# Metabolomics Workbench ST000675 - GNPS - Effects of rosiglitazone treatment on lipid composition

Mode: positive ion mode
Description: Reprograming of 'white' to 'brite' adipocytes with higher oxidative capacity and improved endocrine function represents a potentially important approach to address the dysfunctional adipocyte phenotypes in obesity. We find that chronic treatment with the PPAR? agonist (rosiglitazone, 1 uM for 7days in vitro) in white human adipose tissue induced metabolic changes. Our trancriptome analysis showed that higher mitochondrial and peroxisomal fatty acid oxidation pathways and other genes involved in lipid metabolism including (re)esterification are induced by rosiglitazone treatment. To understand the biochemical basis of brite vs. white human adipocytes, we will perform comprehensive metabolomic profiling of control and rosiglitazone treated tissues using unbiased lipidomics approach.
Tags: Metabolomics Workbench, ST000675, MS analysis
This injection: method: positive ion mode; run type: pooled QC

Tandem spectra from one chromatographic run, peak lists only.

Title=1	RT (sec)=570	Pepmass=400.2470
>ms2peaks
74.0965 ... 4,
88.1149 ... 100,
220.9254 ... 4,
341.1019 ... 17,
400.2441 ... 24

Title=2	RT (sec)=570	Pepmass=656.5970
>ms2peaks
135.1132 ... 2,
147.1184 ... 4,
161.1338 ... 4,
175.1479 ... 3,
215.1898 ... 3,
229.1966 ... 2,
259.2454 ... 3,
271.2268 ... 3,
281.0188 ... 3,
285.2607 ... 2,
309.0471 ... 20,
325.0501 ... 3,
351.1335 ... 2,
369.3535 ... 100,
439.3759 ... 10,
549.2809 ... 2,
579.3531 ... 8,
591.3683 ... 17,
591.3940 ... 10,
621.4070 ... 5,
621.4243 ... 6,
638.4673 ... 8,
639.4440 ... 8,
639.5864 ... 4

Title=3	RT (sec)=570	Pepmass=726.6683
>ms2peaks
88.1137 ... 3,
211.2068 ... 1,
239.2357 ... 1,
439.3755 ... 10,
453.3922 ... 22,
467.4102 ... 28,
481.4260 ... 24,
495.4370 ... 6,
509.4560 ... 26,
523.4749 ... 2,
537.4869 ... 23,
551.5060 ... 1,
565.5132 ... 2,
685.4433 ... 1,
726.6585 ... 100

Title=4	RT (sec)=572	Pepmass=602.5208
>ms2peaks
88.1135 ... 59,
525.1971 ... 4,
602.5164 ... 100

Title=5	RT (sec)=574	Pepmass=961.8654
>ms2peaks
59.0643 ... 22,
88.1138 ... 47,
89.1132 ... 11,
293.2144 ... 11,
572.4740 ... 22,
615.5062 ... 23,
616.5096 ... 15,
624.4977 ... 47,
625.5133 ... 31,
626.5341 ... 8,
648.5022 ... 50,
649.5219 ... 81,
650.5189 ... 100,
652.5637 ... 20,
797.6528 ... 20,
917.5988 ... 19,
923.7936 ... 14,
926.7971 ... 52,
944.7195 ... 10,
944.7404 ... 41,
944.7770 ... 22,
944.8054 ... 38

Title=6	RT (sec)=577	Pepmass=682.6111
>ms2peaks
147.1154 ... 3,
161.1301 ... 3,
243.2097 ... 2,
287.2763 ... 2,
297.2438 ... 10,
313.2864 ... 2,
369.3535 ... 100,
609.4102 ... 2,
665.5648 ... 5,
665.5917 ... 7,
682.6199 ... 21

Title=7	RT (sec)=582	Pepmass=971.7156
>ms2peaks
102.1250 ... 1,
605.5468 ... 1,
643.4396 ... 1,
643.4736 ... 2,
667.4768 ... 1,
792.5695 ... 1,
821.6649 ... 1,
846.5398 ... 2,
846.5524 ... 2,
864.5837 ... 2,
876.5667 ... 1,
876.5977 ... 4,
897.7135 ... 1,
906.6252 ... 9,
911.5735 ... 1,
936.6833 ... 3,
936.8132 ... 10,
971.7097 ... 100

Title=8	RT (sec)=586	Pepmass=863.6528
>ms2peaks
88.0770 ... 1,
88.1126 ... 11,
89.1169 ... 1,
114.0893 ... 1,
548.4707 ... 1,
549.4893 ... 1,
550.4789 ... 2,
564.4815 ... 1,
566.4861 ... 1,
575.5001 ... 8,
575.5209 ... 5,
576.5046 ... 8,
576.5278 ... 2,
603.5443 ... 6,
604.5303 ... 20,
744.6307 ... 1,
797.6595 ... 1,
846.7012 ... 1,
847.6835 ... 6,
863.6484 ... 100

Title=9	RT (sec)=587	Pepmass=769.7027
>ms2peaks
102.1318 ... 1,
109.1111 ... 1,
155.1446 ... 1,
184.0745 ... 1,
267.2581 ... 1,
439.3831 ... 1,
466.3839 ... 2,
467.4092 ... 6,
468.4122 ... 7,
469.4162 ... 15,
469.4567 ... 1,
470.4201 ... 8,
493.4276 ... 2,
494.4345 ... 8,
494.4626 ... 1,
495.4344 ... 14,
496.4364 ... 14,
497.4460 ... 4,
498.4524 ... 4,
522.4595 ... 5,
523.4655 ... 8,
524.4681 ... 7,
525.4763 ... 3,
526.4777 ... 1,
551.4916 ... 5,
551.5300 ... 1,
552.4965 ... 6,
552.5215 ... 3,
554.5018 ... 1,
578.5242 ... 4,
579.5250 ... 9,
580.5373 ... 9,
607.5587 ... 2,
608.5609 ... 1,
752.6603 ... 2,
769.7010 ... 100

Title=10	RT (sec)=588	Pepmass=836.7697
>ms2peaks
59.0637 ... 1,
88.1141 ... 20,
184.0718 ... 1,
519.4464 ... 1,
521.4580 ... 1,
523.4711 ... 5,
549.4935 ... 5,
551.5046 ... 7,
563.4713 ... 2,
565.5056 ... 1,
575.4951 ... 1,
577.5224 ... 13,
579.5317 ... 2,
605.5493 ... 2,
716.4666 ... 1,
819.7086 ... 2,
819.7730 ... 1,
833.9647 ... 1,
836.7625 ... 100

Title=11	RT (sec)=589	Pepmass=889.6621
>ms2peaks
88.1143 ... 10,
89.1163 ... 1,
495.4360 ... 2,
523.4542 ... 1,
535.4178 ... 1,
571.4670 ... 2,
573.4864 ... 3,
573.5074 ... 1,
575.5165 ... 2,
576.5081 ... 2,
576.5290 ... 2,
595.4658 ... 1,
597.4722 ... 2,
601.5234 ... 6,
602.4855 ... 1,
602.5284 ... 10,
604.5530 ... 1,
823.7163 ... 1,
872.7526 ... 1,
889.6683 ... 100

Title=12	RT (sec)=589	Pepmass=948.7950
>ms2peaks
381.2977 ... 1,
465.3905 ... 2,
491.3761 ... 4,
493.3885 ... 11,
503.4024 ... 5,
505.4276 ... 4,
507.3638 ... 2,
533.4224 ... 3,
549.4114 ... 2,
549.4283 ... 1,
599.4948 ... 1,
601.5225 ... 5,
602.5059 ... 1,
603.5349 ... 9,
617.5174 ... 3,
619.5272 ... 1,
631.5723 ... 1,
633.5971 ... 1,
677.5599 ... 1,
679.5751 ... 1,
763.6589 ... 1,
763.6867 ... 1,
771.6336 ... 1,
772.6494 ... 1,
773.6364 ... 1,
774.6790 ... 1,
785.6645 ... 3,
792.6639 ... 3,
797.6568 ... 2,
803.6982 ... 3,
814.6628 ... 1,
814.7036 ... 1,
913.8198 ... 2,
931.7279 ... 1,
931.8356 ... 1,
948.7829 ... 100

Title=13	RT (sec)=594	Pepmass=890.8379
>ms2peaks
88.1134 ... 10,
575.5001 ... 4,
576.5061 ... 8,
577.5183 ... 44,
578.5221 ... 100,
579.5263 ... 92,
591.4938 ... 4,
602.5204 ... 2,
603.5250 ... 4,
604.5435 ... 3,
605.5428 ... 4,
616.5043 ... 3,
617.5084 ... 8,
873.7463 ... 31

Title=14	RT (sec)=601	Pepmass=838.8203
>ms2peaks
88.0789 ... 2,
88.1137 ... 100,
551.5039 ... 23,
565.4836 ... 3,
579.5319 ... 11,
579.5586 ... 5,
773.5402 ... 4,
791.5516 ... 3,
821.7184 ... 2

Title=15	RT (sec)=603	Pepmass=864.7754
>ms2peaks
88.1131 ... 100,
549.4865 ... 7,
551.5017 ... 35,
565.4848 ... 2,
575.5052 ... 3,
577.5209 ... 60,
579.5328 ... 4,
583.4745 ... 3,
584.4783 ... 3,
591.5002 ... 3,
605.5526 ... 11,
622.4945 ... 4,
847.7471 ... 5

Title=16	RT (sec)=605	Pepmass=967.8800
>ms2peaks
88.1128 ... 100,
89.1163 ... 12,
577.5165 ... 6,
578.5060 ... 6,
578.5259 ... 5,
623.5014 ... 4,
901.7337 ... 10,
950.6707 ... 6

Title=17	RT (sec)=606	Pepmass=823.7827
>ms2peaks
520.4520 ... 4,
521.4531 ... 12,
522.4600 ... 26,
523.4664 ... 54,
524.4739 ... 76,
525.4789 ... 90,
526.4820 ... 58,
547.4734 ... 11,
548.4753 ... 47,
549.4802 ... 100,
550.4827 ... 93,
551.4958 ... 27,
552.5019 ... 23,
575.5048 ... 7,
576.5080 ... 34,
577.5076 ... 82,
578.5130 ... 81,
579.5269 ... 10,
580.5302 ... 11,
604.5416 ... 6,
605.5422 ... 13,
606.5449 ... 14,
788.7156 ... 4,
806.7221 ... 7

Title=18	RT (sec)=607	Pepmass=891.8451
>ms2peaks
88.1137 ... 100,
89.1163 ... 12,
549.4913 ... 5,
575.5002 ... 7,
576.5082 ... 9,
577.5213 ... 31,
578.5251 ... 65,
579.5341 ... 38,
580.5404 ... 60,
603.5374 ... 11,
604.5353 ... 13,
606.5587 ... 6,
609.4008 ... 4,
618.5191 ... 5,
874.7622 ... 23

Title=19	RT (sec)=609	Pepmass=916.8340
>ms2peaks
59.0631 ... 1,
88.1135 ... 19,
601.5194 ... 1,
603.5345 ... 7,
605.5480 ... 23,
615.5080 ... 1,
617.5193 ... 1,
899.7478 ... 1,
899.7808 ... 3,
916.8295 ... 100

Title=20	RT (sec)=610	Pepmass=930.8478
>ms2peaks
74.0984 ... 6,
75.1030 ... 1,
88.1150 ... 1,
102.1278 ... 16,
575.4908 ... 1,
577.5054 ... 1,
599.4857 ... 1,
601.5212 ... 1,
619.5646 ... 1,
930.8398 ... 100

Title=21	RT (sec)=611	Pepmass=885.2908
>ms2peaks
203.1808 ... 3,
262.2528 ... 5,
264.2635 ... 19,
269.2267 ... 3,
287.2362 ... 8,
551.4886 ... 3,
563.5036 ... 70,
564.5090 ... 9,
565.5074 ... 4,
575.5081 ... 3,
579.8176 ... 9,
580.8305 ... 26,
580.8501 ... 6,
581.8395 ... 20,
585.4942 ... 14,
586.5970 ... 22,
587.5131 ... 7,
589.5134 ... 17,
590.5226 ... 6,
597.4997 ... 3,
599.5027 ... 9,
611.4897 ... 12,
611.5113 ... 7,
612.4968 ... 4,
612.5172 ... 3,
612.8796 ... 13,
613.8879 ... 13,
625.5220 ... 3,
627.5455 ... 3,
866.8378 ... 100,
867.7163 ... 6,
867.7527 ... 12,
867.8169 ... 10,
867.8713 ... 4,
868.7460 ... 4,
885.2933 ... 40

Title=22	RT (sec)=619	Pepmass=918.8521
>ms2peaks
88.1140 ... 36,
603.5317 ... 1,
605.5476 ... 1,
612.8866 ... 4,
613.8925 ... 63,
614.8948 ... 12,
918.8472 ... 100

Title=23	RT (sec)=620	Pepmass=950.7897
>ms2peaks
295.2364 ... 4,
313.2538 ... 7,
315.2726 ... 5,
337.2776 ... 4,
339.2890 ... 8,
575.5041 ... 16,
601.5189 ... 51,
603.5366 ... 51,
604.5439 ... 6,
605.5414 ... 4,
625.5179 ... 6,
627.5306 ... 7,
628.5519 ... 4,
629.5433 ... 10,
649.5190 ... 8,
651.5342 ... 100,
653.5557 ... 50,
677.5441 ... 23,
679.5622 ... 4,
915.7831 ... 7,
933.7866 ... 89,
947.7450 ... 5

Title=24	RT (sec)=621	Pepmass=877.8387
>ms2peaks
263.2391 ... 2,
264.2395 ... 3,
265.2489 ... 2,
575.5011 ... 13,
576.5089 ... 47,
577.5126 ... 90,
578.5182 ... 100,
579.5266 ... 75,
580.5298 ... 62,
601.5189 ... 10,
602.5250 ... 46,
603.5272 ... 91,
604.5306 ... 76,
605.5386 ... 7,
606.5452 ... 6,
842.7598 ... 4,
860.7703 ... 24

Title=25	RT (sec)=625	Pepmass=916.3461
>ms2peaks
610.8730 ... 5,
611.8798 ... 58,
612.8867 ... 51,
613.8915 ... 21,
614.8953 ... 2,
916.3411 ... 100

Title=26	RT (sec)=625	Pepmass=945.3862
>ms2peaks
88.1133 ... 81,
611.8829 ... 4,
612.8934 ... 3,
945.3781 ... 100

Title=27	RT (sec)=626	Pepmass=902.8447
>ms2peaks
339.2899 ... 2,
340.2942 ... 2,
576.5070 ... 3,
577.5181 ... 7,
578.5240 ... 10,
579.5271 ... 11,
599.5025 ... 7,
600.5074 ... 23,
601.5166 ... 50,
602.5239 ... 79,
603.5292 ... 100,
604.5401 ... 64,
605.5433 ... 71,
606.5540 ... 7,
607.5583 ... 8,
627.5372 ... 3,
628.5406 ... 11,
629.5421 ... 16,
867.7725 ... 8,
885.7858 ... 49,
899.9248 ... 2

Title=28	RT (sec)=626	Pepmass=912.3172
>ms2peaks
287.2361 ... 1,
589.5022 ... 1,
591.5248 ... 2,
591.5464 ... 2,
602.5368 ... 2,
603.5126 ... 1,
603.5380 ... 3,
604.5290 ... 2,
605.5339 ... 1,
605.5508 ... 2,
606.8551 ... 1,
607.8553 ... 22,
608.8597 ... 25,
609.8691 ... 23,
610.8702 ... 20,
610.9142 ... 1,
611.8776 ... 14,
612.8636 ... 2,
612.8837 ... 8,
613.8873 ... 3,
894.8281 ... 2,
894.8774 ... 3,
895.7687 ... 2,
912.3176 ... 100

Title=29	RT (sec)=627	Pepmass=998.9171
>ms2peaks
88.1137 ... 11,
89.1158 ... 2,
102.1302 ... 1,
116.1439 ... 13,
651.5588 ... 1,
653.5563 ... 1,
677.5685 ... 2,
725.5889 ... 1,
981.6808 ... 1,
981.8267 ... 1,
998.9055 ... 100

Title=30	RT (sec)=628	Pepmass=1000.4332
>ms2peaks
60.0853 ... 3,
88.1149 ... 11,
100.1177 ... 2,
102.1307 ... 20,
116.1470 ... 11,
630.6378 ... 8,
894.8881 ... 3,
1000.4440 ... 100
